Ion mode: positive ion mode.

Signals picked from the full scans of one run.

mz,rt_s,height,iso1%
101.011,894,2.3e1,-
101.968,894,1.0e1,-
565.545,894,8.1e0,-
245.881,895,4.4e1,-
142.992,895,3.1e1,-
541.198,895,2.4e1,-
494.464,895,2.2e1,-
632.599,895,1.6e1,-
285.913,895,1.1e1,-
561.505,895,9.1e0,-
623.637,895,7.1e0,-
496.475,896,2.7e1,-
562.525,896,2.0e1,-
579.563,896,1.6e1,-
302.980,896,1.4e1,-
628.572,896,1.3e1,-
897.394,896,1.1e1,-
840.502,896,1.1e1,-
391.288,896,9.1e0,-
520.486,896,2.2e1,-
560.519,896,1.4e1,-
610.629,896,1.1e1,-
671.591,896,6.1e0,-
241.885,897,3.4e1,-
646.626,897,1.6e1,-
163.989,897,9.5e0,-
284.911,897,4.3e1,-
507.262,897,2.9e1,-
927.247,897,1.3e1,-
182.188,897,1.2e1,-
896.389,897,1.0e1,-
435.258,897,9.1e0,-
240.887,897,8.1e0,-
295.896,898,9.1e0,-
542.568,898,1.4e1,-
497.481,898,1.2e1,-
715.171,898,1.2e1,-
102.131,898,9.1e0,-
282.898,898,9.1e0,-
566.568,899,2.5e1,-
550.526,899,2.0e1,-
662.639,899,1.1e1,-
102.507,899,8.1e0,-
145.953,899,3.3e1,-
660.646,900,1.8e1,-
167.988,900,1.4e1,-
577.544,900,1.1e1,-
522.499,900,3.1e1,-
546.493,900,2.5e1,-
552.556,900,2.4e1,-
630.589,900,1.0e1,-
856.504,900,9.1e0,-
102.129,901,1.7e1,-
447.242,901,1.7e1,-
112.086,902,1.2e1,-
114.018,902,3.1e1,-
594.588,902,2.0e1,-
578.563,902,2.0e1,-
572.501,902,1.4e1,-
520.483,903,2.2e1,-
579.560,903,1.6e1,-
110.520,903,8.1e0,-
654.599,903,6.1e0,-
639.138,903,1.4e1,-
111.278,903,1.1e1,-
422.382,903,7.1e0,-
507.264,904,3.6e1,25
610.633,904,2.4e1,-
857.510,904,1.1e1,-
245.880,904,5.1e1,-
536.516,904,2.8e1,-
244.887,904,2.2e1,-
628.564,904,1.3e1,-
612.509,904,1.3e1,-
575.529,904,1.1e1,-
105.956,904,8.1e0,-
575.401,904,7.2e0,-
142.991,905,3.7e1,-
140.954,905,1.1e1,-
165.992,905,4.9e1,-
145.956,905,4.8e1,-
138.975,905,3.5e1,-
113.970,905,2.6e1,-
650.657,905,1.8e1,-
508.480,906,2.5e1,-
634.624,906,2.5e1,-
636.635,906,2.3e1,-
102.509,906,1.2e1,-
165.989,906,4.0e1,-
638.665,906,1.8e1,-
103.957,906,1.7e1,-
354.925,906,1.2e1,-
594.599,907,3.0e1,-
510.499,907,3.0e1,-
117.961,907,2.7e1,-
540.555,907,2.3e1,-
546.495,907,2.3e1,-
715.189,907,1.8e1,-
109.517,907,1.0e1,-
138.979,907,2.9e1,-
580.208,907,8.1e0,-
422.388,907,7.1e0,-
494.811,908,2.8e1,-
114.014,908,2.5e1,-
506.472,908,2.4e1,-
608.612,908,2.3e1,-
565.558,908,1.8e1,-
606.597,908,2.8e1,-
496.472,908,2.5e1,-
691.657,908,7.1e0,-
241.890,909,3.4e1,-
618.591,909,3.2e1,-
568.575,909,1.8e1,-
245.883,909,4.5e1,-
563.516,909,1.5e1,-
470.467,909,1.5e1,-
466.418,909,1.3e1,-
284.910,910,5.1e1,-
520.490,910,3.0e1,-
536.520,910,3.0e1,-
167.988,910,2.5e1,-
338.342,910,2.2e1,-
646.619,910,2.1e1,-
595.611,910,1.6e1,-
522.506,910,2.9e1,-
137.966,910,1.8e1,-
207.018,910,1.7e1,-
565.547,910,1.7e1,-
183.971,910,1.6e1,-
498.501,910,1.6e1,-
670.643,910,1.3e1,-
500.510,910,1.2e1,-
223.986,911,5.1e1,-
453.787,911,4.5e1,-
138.974,911,3.3e1,-
522.497,911,2.9e1,-
100.956,911,2.4e1,-
128.954,911,1.0e1,-
611.608,911,1.0e1,-
507.270,911,3.6e1,-
538.532,911,3.5e1,-
895.413,911,2.0e1,-
507.481,911,1.1e1,-
616.576,912,2.6e1,-
602.554,912,1.8e1,-
660.634,912,1.7e1,-
201.978,912,1.6e1,-
656.594,912,1.5e1,-
147.940,912,1.5e1,-
575.535,912,1.1e1,-
245.879,912,4.7e1,-
188.978,912,1.5e1,-
621.600,912,1.4e1,-
578.556,913,3.9e1,-
258.920,913,1.7e1,-
302.897,913,1.3e1,-
576.541,913,3.0e1,-
494.454,913,2.6e1,-
593.576,913,2.4e1,-
563.529,913,2.0e1,-
658.625,913,1.7e1,-
688.677,913,1.2e1,-
163.988,913,9.1e0,-
562.535,914,3.4e1,-
582.575,914,2.5e1,-
183.961,914,1.7e1,-
102.132,914,1.5e1,-
111.281,914,1.4e1,-
112.079,914,1.4e1,-
521.484,914,1.3e1,-
587.516,914,1.1e1,-
114.019,914,2.9e1,-
146.984,914,2.8e1,-
182.189,914,2.0e1,-
313.909,914,2.0e1,-
537.508,914,1.8e1,-
639.159,914,8.1e0,-
642.488,914,8.1e0,-
101.012,915,3.3e1,-
146.978,915,2.8e1,-
618.582,915,2.7e1,-
668.583,915,1.3e1,-
507.275,915,3.7e1,-
158.969,915,3.0e1,-
602.570,915,2.4e1,-
304.898,915,8.1e0,-
105.960,915,6.1e0,-
574.525,916,2.8e1,-
608.610,916,2.7e1,-
674.657,916,1.7e1,-
484.491,916,1.7e1,-
567.568,916,1.7e1,-
478.441,916,1.2e1,-
314.919,916,9.1e0,-
546.500,916,2.9e1,-
630.574,916,2.3e1,-
927.234,916,2.2e1,-
147.957,916,8.4e0,-
704.714,916,6.1e0,-
620.609,917,3.3e1,61
